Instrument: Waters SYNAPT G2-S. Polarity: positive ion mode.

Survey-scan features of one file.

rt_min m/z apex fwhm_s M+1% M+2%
6.47 295.151 5.7e3 41 - -
6.47 323.183 5.0e3 33 - -
6.47 441.172 4.7e3 17 - -
6.47 337.253 4.2e3 12 - -
6.47 355.136 4.1e3 16 - -
6.47 145.102 3.9e3 82 - -
6.55 302.233 1.2e5 12 16 -
6.55 153.128 6.6e4 16 - -
6.55 414.300 5.5e4 12 - -
6.55 135.118 3.9e4 16 - -
6.55 437.178 2.7e4 16 23 -
6.55 529.261 2.6e4 16 25 -
6.55 261.147 1.1e4 16 - -
6.55 239.164 9.5e3 16 - -
6.55 354.228 8.9e3 25 - -
6.55 107.086 6.8e3 16 - -
6.55 425.177 5.0e3 16 - -
6.55 227.180 5.0e3 29 - -
6.55 109.102 4.5e3 33 - -
6.55 297.182 4.1e3 12 - -
6.55 143.088 4.0e3 24 - -
6.61 312.217 1.0e6 17 15 -
6.61 253.144 3.2e4 21 - -
6.61 274.144 2.3e4 34 - -
6.61 353.247 2.1e4 21 - -
6.61 371.258 1.6e4 21 - -
6.61 607.309 9.3e3 12 - -
6.61 591.277 4.0e3 21 - -
6.61 553.261 3.9e3 42 - -
6.67 314.233 9.6e5 16 16 -
6.67 356.243 1.1e5 12 20 -
6.67 255.159 2.9e4 12 - -
6.67 549.266 1.0e4 17 - -
6.67 279.158 8.8e3 16 - -
6.67 326.232 7.3e3 17 - -
6.67 446.289 6.2e3 25 - -
6.67 233.117 4.8e3 54 - -
6.67 551.282 4.1e3 38 - -
6.75 355.263 4.3e4 17 26 -
6.75 204.087 2.6e4 17 - -
6.75 451.193 2.3e4 17 22 -
6.75 373.273 1.5e4 17 - -
6.75 453.208 1.1e4 29 - -
6.75 342.173 5.7e3 21 - -
6.75 483.219 5.3e3 41 - -
6.75 213.147 5.0e3 17 - -
6.75 151.076 4.9e3 34 - -
6.75 289.179 4.2e3 29 - -
6.75 481.204 4.1e3 41 - -
6.81 358.259 6.6e5 13 17 -
6.81 637.354 4.2e5 24 - -
6.81 257.157 5.6e4 21 - -
6.81 533.271 2.6e4 24 - -
6.81 169.104 2.0e4 24 - -
6.81 439.193 1.4e4 38 - -
6.81 391.135 1.4e4 17 - -
6.81 357.278 1.1e4 17 - -
6.81 591.313 8.8e3 21 - -
6.81 589.297 7.5e3 17 - -
6.81 435.198 7.4e3 46 - -
6.81 253.195 6.5e3 17 - -
6.81 281.226 6.1e3 29 - -
6.81 297.129 5.9e3 26 - -
6.81 521.198 5.7e3 17 - -
6.81 275.162 5.7e3 34 - -
6.81 235.169 5.5e3 21 - -
6.81 183.119 5.3e3 21 - -
6.81 219.175 4.6e3 21 - -
6.81 327.162 4.2e3 21 - -
6.89 441.209 7.9e4 17 19 -
6.89 257.227 4.8e4 21 - -
6.89 485.235 2.3e4 17 - -
6.89 369.151 2.0e4 17 - -
6.89 161.133 1.0e4 22 - -
6.89 283.242 9.4e3 13 - -
6.89 265.178 9.2e3 17 - -
6.89 137.133 7.5e3 12 - -
6.89 300.159 6.2e3 41 - -
6.89 189.164 5.7e3 29 - -
6.89 354.135 5.4e3 24 - -
6.89 349.198 5.0e3 17 - -
6.95 467.152 1.6e5 12 19 -
6.95 209.118 1.1e5 12 - -
6.95 414.300 9.8e4 12 26 -
6.95 328.249 2.8e4 13 - -
6.95 291.120 2.0e4 13 - -
6.95 251.128 1.3e4 21 - -
6.95 415.193 7.6e3 24 - -
6.95 339.268 6.1e3 25 - -
6.95 381.314 5.4e3 16 - -
6.95 261.110 4.1e3 29 - -
7.03 341.248 6.9e4 16 - -
7.03 255.211 6.5e4 16 - -
7.03 437.214 6.1e4 16 21 -
7.03 340.248 5.6e4 12 - -
7.03 409.149 4.2e4 16 - -
7.03 479.225 4.1e4 16 - -
7.03 413.178 1.6e4 21 - -
7.03 273.221 1.5e4 21 - -
7.03 203.180 9.4e3 16 - -
